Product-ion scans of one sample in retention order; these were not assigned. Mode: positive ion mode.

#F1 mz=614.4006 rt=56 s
87.0497[123]
100.0831[883]
100.9941[228]
101.0863[90]
142.0986[438]
156.1148[174]
171.9869[103]
180.0282[141]
187.0770[441]
189.9975[232]
198.0402[727]
199.0432[96]
215.0752[251]
312.1703[191]
314.1862[150]
340.1664[374]
342.1819[999]
343.1851[185]

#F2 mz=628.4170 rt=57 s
86.0652[268]
100.0828[47]
100.9943[407]
101.9981[18]
156.1160[313]
157.1191[35]
187.0773[419]
188.0811[39]
210.1319[47]
215.0743[285]
216.0772[34]
300.1696[122]
301.1725[20]
301.2362[24]
328.1656[999]
329.1690[175]
330.1704[23]
342.1826[20]

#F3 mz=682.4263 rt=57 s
140.9921[28]
173.0212[104]
210.1316[87]
232.1150[34]
255.0702[89]
287.0982[255]
288.1015[27]
368.1599[167]
369.1635[39]
400.1876[267]
401.1909[52]
495.2657[164]
496.2676[43]
527.2917[100]
528.2945[30]
650.3996[100]
651.4040[31]
682.4261[999]

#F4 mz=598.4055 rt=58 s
84.9968[271]
98.0316[127]
100.0828[423]
142.0988[279]
171.0808[298]
199.0776[365]
210.1313[999]
211.1366[108]
212.1111[102]
224.1479[863]
226.1281[123]
230.1250[108]
242.1585[168]
298.1905[109]
326.1856[606]
327.1896[152]
340.2057[103]
467.3090[148]

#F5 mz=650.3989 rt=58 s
100.0840[34]
113.0319[38]
140.9917[38]
156.1165[52]
210.1327[180]
232.1160[67]
241.0540[51]
255.0701[339]
262.1273[75]
355.2511[35]
368.1603[430]
369.1649[114]
377.2349[52]
495.2660[219]
496.2704[44]
586.3486[91]
587.3510[33]
650.3998[999]

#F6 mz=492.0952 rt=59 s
196.0239[13]
214.0367[27]
222.0033[38]
250.0364[95]
251.0437[68]
252.0148[40]
252.0441[11]
268.0491[28]
384.0542[12]
420.1399[41]
456.1169[999]
457.1208[188]
458.1138[315]
459.1183[44]

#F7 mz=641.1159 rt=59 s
171.9854[102]
178.0122[115]
189.9977[480]
196.0242[228]
210.0405[999]
211.0433[108]
214.0365[119]
224.1485[89]
225.0576[62]
228.0532[379]
257.0849[131]
352.1640[92]
384.1919[142]
414.0464[59]
465.2526[75]
606.3732[67]
638.3990[420]
639.4023[194]

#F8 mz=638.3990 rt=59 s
171.9852[133]
178.0125[137]
189.9975[405]
196.0240[255]
210.0407[999]
211.0422[74]
214.0369[129]
224.1476[171]
225.0575[123]
228.0528[387]
257.0854[210]
352.1652[145]
384.1921[217]
465.2536[116]
497.2781[65]
606.3719[139]
636.3843[155]
638.3976[920]

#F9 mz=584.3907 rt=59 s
70.9787[96]
100.0828[999]
101.0858[61]
142.0992[420]
143.1013[46]
148.0887[123]
157.0633[211]
185.0619[51]
199.0791[47]
210.1310[176]
224.1486[54]
226.1302[77]
284.1743[348]
285.1762[83]
312.1703[860]
313.1737[184]
425.2606[57]
558.0167[88]

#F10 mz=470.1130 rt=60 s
100.0836[69]
107.0563[29]
150.0145[36]
155.9894[59]
159.9850[29]
174.0012[54]
178.0117[136]
180.0273[39]
196.0244[468]
197.0269[57]
198.0404[152]
210.0410[470]
211.0449[45]
214.0359[999]
215.0381[108]
216.0338[36]
228.0533[263]
229.0543[37]

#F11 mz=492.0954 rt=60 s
214.0369[24]
222.0027[54]
234.0398[11]
250.0364[125]
251.0441[52]
252.0160[52]
268.0501[27]
324.0797[11]
384.0558[21]
420.1400[52]
421.1424[14]
456.1171[999]
457.1202[214]
458.1147[341]
459.1168[43]

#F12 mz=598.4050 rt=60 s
84.9970[401]
100.0832[399]
103.0100[48]
142.0987[308]
156.1144[35]
157.0643[34]
171.0808[477]
172.0846[38]
199.0778[461]
200.0806[61]
210.1314[169]
211.1320[34]
224.1478[102]
298.1897[152]
312.1710[37]
326.1865[999]
327.1902[224]
328.1921[47]

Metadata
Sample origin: Moorena bouillonii
Instrument: impact HD
Material: cyanobacterial biomass
Latitude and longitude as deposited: 16.85 N, 112.35 E
Shrimp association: shrimp
Setting: Paracel Islands
Extract: dichloromethane-methanol (2:1)
Data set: Moorena bouillonii extracts
Tags: Cyanobacterium, Moorena bouillonii
